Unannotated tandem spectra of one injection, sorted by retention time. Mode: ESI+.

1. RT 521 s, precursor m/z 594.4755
# peak_mz	RA
592.968	16
592.890	3
592.851	3
592.704	3
592.465	62
592.390	5
592.186	3
591.963	100
591.898	6
591.462	80
591.391	14
590.885	12
588.959	3
583.953	9
583.452	17
582.951	20
569.433	4
568.932	5
510.882	3
414.828	3
368.269	3
354.288	3
342.285	3
284.244	3
269.720	3
231.195	8
227.196	3
182.093	4
173.155	15
117.091	3
115.111	8

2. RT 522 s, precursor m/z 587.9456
# peak_mz	RA
586.433	18
586.281	22
584.406	18
583.947	46
583.445	39
583.279	19
582.952	80
582.751	19
582.046	18
580.895	27
580.399	34
579.900	55
579.397	100
568.944	20
380.940	20
357.284	18
348.277	20
312.749	18
309.207	25
277.924	20
233.172	28
231.194	58
223.884	20
222.141	30
173.155	42
117.092	24
115.111	51

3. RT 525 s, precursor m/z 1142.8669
# peak_mz	RA
1140.895	26
1140.794	19
1139.886	32
1138.881	100
1137.876	32
1121.838	18
804.781	24
793.484	31
602.152	28
444.178	26
235.923	32
226.950	37
173.159	28

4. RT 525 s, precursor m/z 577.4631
# peak_mz	RA
572.418	6
571.914	18
571.413	33
570.438	9
569.940	24
569.437	65
568.935	100
385.801	6
356.783	6
347.281	4
328.262	4
327.761	12
301.718	6
301.219	4
299.243	8
298.741	10
291.215	4
289.236	6
272.198	5
270.221	8
269.720	15
243.175	5
233.175	13
231.196	20
214.155	7
175.132	6
174.158	6
173.153	48
117.091	16
115.111	20

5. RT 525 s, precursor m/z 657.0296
# peak_mz	RA
654.569	59
654.466	59
653.963	100
653.918	39
653.750	35
649.999	39
649.486	43
648.496	31
647.979	83
611.432	48
578.479	35
574.941	35
445.343	37
429.287	48
389.302	46
331.018	39
328.750	44
322.908	50
299.728	39
283.263	37
269.730	37
252.875	48
235.164	52
175.131	59
157.123	57
132.110	39
129.091	39
117.092	39
114.066	35

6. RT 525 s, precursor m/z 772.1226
# peak_mz	RA
769.539	18
668.344	19
589.389	18
588.956	17
582.901	17
501.895	18
483.345	16
472.868	32
452.839	18
443.851	26
405.318	17
394.809	29
385.787	17
359.766	15
357.788	30
356.784	43
347.292	18
337.093	16
336.758	18
330.754	17
327.760	41
298.741	29
291.217	20
289.237	40
284.181	15
269.722	35
250.192	15
243.182	15
233.175	29
231.197	55
182.069	17
174.157	15
173.153	100
117.091	49
115.112	49
115.075	35

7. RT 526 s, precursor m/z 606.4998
# peak_mz	RA
604.404	22
600.442	18
599.929	15
598.962	17
598.461	36
597.957	100
594.996	12
571.418	13
524.658	14
522.411	13
452.855	18
436.032	12
424.129	12
415.315	19
368.258	15
353.368	14
351.208	12
324.306	14
299.249	18
289.235	15
272.706	16
270.223	13
269.723	27
261.204	14
243.182	18
241.192	16
231.189	14
227.198	13
193.135	13
185.140	13
176.139	14
173.153	45
161.099	14
115.111	37
115.075	14
101.091	14

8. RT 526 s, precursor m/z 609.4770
# peak_mz	RA
607.472	42
607.372	9
606.968	100
606.770	8
606.469	59
600.939	18
600.441	17
599.456	12
598.967	17
598.459	37
597.955	20
563.377	8
491.134	9
427.304	10
405.329	7
357.762	7
338.113	7
328.267	7
301.212	7
298.751	8
276.905	8
272.709	7
267.289	8
214.155	10
184.892	7
177.140	8
175.133	18
174.152	8
173.154	18
118.096	8
115.114	12
101.093	7

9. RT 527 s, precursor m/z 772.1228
# peak_mz	RA
770.520	27
769.204	28
732.553	36
686.433	33
676.986	30
659.454	29
561.449	37
538.437	27
510.897	28
484.359	27
446.351	27
394.813	31
388.281	25
385.799	40
359.758	52
349.256	25
348.289	31
347.309	51
347.281	70
327.764	45
307.254	27
298.742	39
289.234	53
272.696	33
272.210	26
252.882	25
244.163	27
233.178	54
231.197	49
217.194	28
189.149	27
175.133	44
174.156	47
173.154	100
117.090	61
115.112	69

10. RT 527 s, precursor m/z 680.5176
# peak_mz	RA
680.508	6
677.959	6
665.464	5
664.461	33
663.450	100
608.402	9
607.395	13
603.758	6
505.344	6
497.283	5
496.266	11
495.274	9
474.772	7
440.202	8
439.205	31
398.904	8
396.284	7
384.142	14
383.145	32
366.140	8
365.138	22
357.980	7
355.284	7
338.097	7
337.104	11
330.964	6
328.076	6
327.076	21
323.211	8
279.232	6
251.050	12
227.202	7
174.160	6
133.984	8

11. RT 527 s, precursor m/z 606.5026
# peak_mz	RA
603.904	9
603.410	9
603.371	9
601.930	8
601.435	9
600.939	23
600.432	14
599.460	22
598.958	44
598.455	94
597.953	100
485.338	12
405.322	18
371.240	11
311.292	10
301.215	16
299.246	17
291.225	20
269.716	11
243.186	10
233.179	11
232.200	12
231.197	30
214.148	9
173.153	37
117.091	48
115.112	29

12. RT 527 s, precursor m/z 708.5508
# peak_mz	RA
670.231	8
664.455	64
663.453	100
663.377	10
659.935	10
621.507	8
608.394	9
607.391	19
563.495	9
558.832	9
556.752	8
501.845	10
496.272	15
495.264	38
483.082	9
440.206	22
439.258	13
439.201	67
385.152	13
384.148	11
383.222	9
383.141	73
365.134	13
328.076	21
327.080	36
311.316	9
308.129	9
307.117	16
283.256	8
282.281	8
280.689	8
272.696	13
233.040	9
211.098	10
195.146	10
107.086	8

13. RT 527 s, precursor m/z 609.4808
# peak_mz	RA
607.965	24
607.472	40
606.969	100
606.885	5
606.467	80
601.437	7
600.932	11
600.431	19
599.459	5
598.958	17
598.458	21
597.956	15
405.311	6
388.282	4
357.279	5
311.225	6
299.249	4
298.740	7
291.221	4
289.234	4
269.719	8
243.174	5
231.198	6
175.132	8
173.155	18
115.111	13

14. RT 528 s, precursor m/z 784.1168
# peak_mz	RA
782.603	7
782.100	35
781.596	63
781.226	3
781.097	100
780.594	65
780.321	2
775.064	5
774.567	2
773.085	4
772.593	3
772.078	4
737.523	2
487.310	2
427.302	3
365.133	2
311.218	3
309.229	2
289.235	4
233.177	6
231.194	8
175.133	4
174.153	3
173.154	23
157.122	3
117.090	8
116.113	4
115.111	11
115.075	4

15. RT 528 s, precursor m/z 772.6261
# peak_mz	RA
740.841	16
734.071	18
685.459	18
451.840	15
443.846	25
424.334	15
417.294	18
415.314	15
414.873	14
405.319	25
385.796	22
366.279	16
365.288	18
357.281	25
356.783	32
348.280	15
337.261	14
336.757	16
330.732	14
328.746	17
328.256	15
327.766	14
300.247	17
291.215	14
289.237	27
272.699	14
270.216	18
269.718	55
233.172	37
231.196	44
175.131	21
174.157	20
173.153	100
117.092	23
115.112	55
108.082	14

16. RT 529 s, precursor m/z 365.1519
# peak_mz	RA
363.145	59
243.091	100
230.002	86
129.984	100
107.969	95

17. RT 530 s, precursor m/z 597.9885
# peak_mz	RA
589.440	8
514.357	8
463.364	8
385.800	9
356.783	22
349.251	13
347.279	8
330.239	12
327.761	15
307.254	9
301.215	13
299.240	30
298.739	33
291.215	11
289.239	20
272.195	34
270.723	8
270.219	23
269.718	51
251.183	8
250.201	9
243.176	14
241.199	19
233.173	24
232.200	16
231.196	57
215.166	8
214.153	15
185.136	11
176.138	9
175.131	25
174.155	10
173.154	100
117.090	27
115.111	34

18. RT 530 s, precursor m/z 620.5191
# peak_mz	RA
618.897	41
618.431	53
617.922	53
617.427	100
616.936	64
612.956	67
611.974	50
611.780	45
608.927	38
597.956	53
462.069	36
395.310	40
381.278	36
367.240	36
341.782	40
328.760	48
311.213	45
299.239	45
270.249	40
257.927	38
241.195	47
233.173	36
173.150	66
144.930	48
135.003	43
124.096	40
115.111	67

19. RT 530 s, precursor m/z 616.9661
# peak_mz	RA
613.931	20
613.427	37
612.953	20
612.481	29
612.026	22
611.976	100
611.461	34
610.409	25
609.918	23
608.915	75
608.413	29
597.959	42
597.923	22
597.316	21
537.343	21
481.881	23
337.107	21
307.292	21
269.716	26
268.842	23
265.887	22
249.061	24
177.145	21
173.152	57
115.110	43
107.964	24

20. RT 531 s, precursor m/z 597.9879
# peak_mz	RA
405.321	7
386.309	5
359.259	4
357.286	7
356.783	8
347.277	8
330.239	11
328.265	6
327.761	16
309.231	6
301.719	5
301.217	8
299.741	5
299.246	7
298.740	26
291.218	8
289.236	12
272.198	8
270.721	5
270.220	5
269.720	26
251.185	5
243.176	13
241.198	15
234.176	6
233.175	20
232.195	5
231.196	30
214.155	16
185.137	4
175.133	12
174.156	7
173.154	100
117.091	15
115.111	33
101.095	4

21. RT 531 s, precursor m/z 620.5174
# peak_mz	RA
618.927	22
618.425	61
617.929	100
617.432	77
616.933	37
616.170	20
612.973	25
612.469	41
611.974	36
611.643	17
609.941	17
601.430	24
600.426	22
598.448	20
597.954	45
581.495	17
446.338	17
347.281	19
328.267	17
323.748	18
309.712	17
309.205	18
289.240	31
269.723	17
251.159	25
234.178	26
231.194	28
173.154	43
117.090	30
115.110	17

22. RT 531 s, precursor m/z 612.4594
# peak_mz	RA
610.954	5
610.451	20
609.950	56
609.449	100
608.948	52
602.430	3
601.942	2
601.436	5
600.935	14
600.436	9
543.389	2
445.315	3
429.281	3
369.263	2
330.241	3
311.220	3
301.219	7
272.198	4
243.178	9
232.199	2
231.195	4
214.156	7
185.132	4
174.158	3
173.153	9
115.112	6

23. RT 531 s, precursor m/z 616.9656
# peak_mz	RA
614.955	41
614.533	38
613.938	88
613.435	77
612.472	73
611.974	80
609.419	47
608.851	36
608.425	45
597.955	52
531.323	39
429.884	33
421.169	36
365.135	39
341.763	33
338.229	100
337.893	39
323.229	35
309.205	35
289.238	53
231.194	50
173.151	94
117.090	47
115.112	48
97.066	33

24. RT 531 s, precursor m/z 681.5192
# peak_mz	RA
666.463	8
665.459	22
664.456	89
663.453	100
611.420	10
608.398	9
607.392	13
597.978	9
551.327	10
496.267	9
495.263	31
440.206	16
439.203	72
384.146	16
383.257	8
383.144	66
365.132	27
363.167	9
337.099	10
330.728	9
328.080	38
327.079	31
326.300	8
318.855	8
317.206	9
283.266	21
255.277	9
251.050	14
225.114	8
211.026	8
171.171	8
160.104	9
147.119	9
143.988	8
132.987	11
107.965	9

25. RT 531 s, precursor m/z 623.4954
# peak_mz	RA
621.989	18
621.487	77
621.412	4
620.984	72
620.913	5
620.594	5
620.484	100
620.408	7
619.913	10
617.464	4
617.400	4
613.470	10
612.972	15
612.470	10
611.974	11
600.947	8
598.449	3
597.956	8
533.768	4
469.924	4
400.821	4
365.144	4
347.281	4
231.196	8
207.097	4
173.155	13
157.124	3
133.083	3
119.095	4
118.095	3
117.091	6
115.114	6

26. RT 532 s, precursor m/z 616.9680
# peak_mz	RA
614.434	16
613.933	26
613.429	76
612.916	21
612.469	85
611.969	100
609.919	27
609.429	20
608.913	36
608.416	72
597.949	50
521.407	21
451.104	16
342.274	18
341.775	16
279.232	16
233.175	24
231.195	32
191.164	17
173.153	47
117.090	36
115.112	78

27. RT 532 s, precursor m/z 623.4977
# peak_mz	RA
621.990	30
621.488	60
620.985	97
620.919	5
620.483	100
620.414	4
619.911	6
616.417	3
615.854	2
614.009	2
613.474	5
612.982	4
612.470	7
611.968	10
606.961	3
598.512	3
598.455	4
597.955	4
541.878	2
406.317	3
369.786	2
358.273	3
342.767	5
342.274	2
327.758	2
308.248	3
289.237	6
283.265	2
243.169	3
231.196	10
186.107	2
175.130	4
173.154	12
117.093	2
116.122	2
115.113	9

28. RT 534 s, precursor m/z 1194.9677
# peak_mz	RA
1178.875	77
1177.865	54
1061.703	73
715.869	92
629.411	81
612.380	85
611.923	85
541.850	73
471.782	73
459.197	100
402.848	73
391.096	85
350.287	73
327.208	96
287.090	73
231.188	73
173.154	73

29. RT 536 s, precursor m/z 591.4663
# peak_mz	RA
588.781	9
588.014	8
582.420	9
523.386	10
503.852	8
465.341	13
408.298	9
407.297	18
391.803	11
371.255	8
349.256	19
340.941	10
338.113	8
305.229	8
292.221	15
291.217	22
290.726	7
289.235	10
285.284	8
274.198	8
261.207	8
251.190	12
249.200	8
234.177	9
233.175	38
231.197	33
231.159	7
204.146	12
189.147	8
175.132	27
174.157	9
173.153	100
173.123	8
117.114	7
117.091	41
115.111	31

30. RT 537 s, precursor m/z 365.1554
# peak_mz	RA
261.098	76
243.099	88
232.418	100

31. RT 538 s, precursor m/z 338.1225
# peak_mz	RA
315.043	100

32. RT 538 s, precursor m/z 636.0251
# peak_mz	RA
634.503	15
634.130	15
629.961	17
629.767	16
629.441	26
627.977	21
627.478	100
627.225	16
626.980	50
611.186	15
600.947	17
489.334	16
488.986	15
487.304	15
394.829	17
385.802	17
369.434	19
327.771	16
294.931	17
292.224	15
282.277	17
270.959	16
270.723	15
269.718	18
253.920	16
235.154	15
234.179	16
231.197	35
217.109	18
185.135	15
173.153	31
145.126	19
117.092	42
115.109	27

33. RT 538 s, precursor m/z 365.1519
# peak_mz	RA
259.228	83
243.104	83
226.951	61
192.947	87
107.969	91
105.029	100

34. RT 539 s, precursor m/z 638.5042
# peak_mz	RA
636.994	22
636.823	5
636.656	5
636.493	59
635.992	93
635.488	100
635.355	4
634.992	5
629.957	6
629.454	8
628.472	9
627.972	11
627.477	29
626.976	27
405.322	7
371.243	5
369.787	5
355.381	4
298.739	5
269.719	6
234.173	5
231.198	13
214.153	6
202.123	4
185.138	7
175.131	6
174.164	4
173.153	15
161.129	4
117.089	7
115.111	9

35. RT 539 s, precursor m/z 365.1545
# peak_mz	RA
349.342	70
347.310	70
320.867	74
244.103	74
226.943	85
152.995	100
151.094	81
107.971	74

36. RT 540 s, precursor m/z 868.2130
# peak_mz	RA
866.522	25
859.631	26
786.052	33
785.550	26
716.594	25
653.816	23
619.842	27
595.690	30
506.909	31
487.308	25
479.793	27
421.251	27
405.255	25
380.297	25
371.238	28
359.264	25
349.849	26
323.107	23
301.223	25
283.259	28
257.171	23
233.172	44
232.185	28
231.192	25
203.170	32
199.127	30
173.153	100
157.122	28
131.068	26
117.090	35
115.111	31
115.075	26

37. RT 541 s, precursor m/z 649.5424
# peak_mz	RA
647.969	45
647.775	41
647.475	59
647.435	78
647.238	41
646.956	35
646.459	78
645.945	69
641.967	47
641.491	39
640.976	37
638.458	43
636.274	49
626.993	47
626.925	39
611.426	55
582.732	41
565.847	45
479.836	43
379.269	43
350.782	41
347.128	41
337.102	98
327.752	41
314.287	76
312.753	45
282.978	51
282.276	31
232.203	47
182.093	39
175.153	51
173.150	67
117.089	100
115.111	82

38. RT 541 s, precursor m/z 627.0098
# peak_mz	RA
625.468	15
625.120	25
540.404	16
480.386	13
463.356	20
414.823	25
407.316	15
405.315	17
386.303	15
366.282	17
357.281	15
356.781	21
349.259	12
347.279	16
328.259	19
327.764	30
299.235	17
298.740	50
291.213	20
289.237	19
272.198	18
271.218	15
270.220	33
269.719	62
251.180	17
243.178	18
233.175	44
231.194	64
175.132	22
174.155	19
173.153	100
159.138	18
117.092	37
115.111	25

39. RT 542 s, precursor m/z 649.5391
# peak_mz	RA
647.760	15
647.465	23
646.952	60
646.455	100
645.952	65
645.454	16
641.502	15
640.986	35
638.925	17
637.939	18
627.458	17
366.147	19
360.858	15
347.180	21
341.781	18
337.103	42
328.260	15
296.244	19
293.734	18
286.821	18
283.274	16
270.978	18
259.923	15
232.201	18
231.204	15
226.952	17
174.152	17
173.150	22
129.982	15
115.112	28

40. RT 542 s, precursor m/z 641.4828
# peak_mz	RA
639.973	6
639.472	23
638.968	51
638.468	100
637.967	79
630.459	5
629.957	6
629.451	8
429.283	4
372.244	2
371.238	3
330.238	2
289.244	2
272.697	2
272.198	5
243.172	3
214.154	5
173.154	6
117.090	3
115.113	5

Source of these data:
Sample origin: Homo sapiens
Mass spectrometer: maXis
Material: skin swab
Study: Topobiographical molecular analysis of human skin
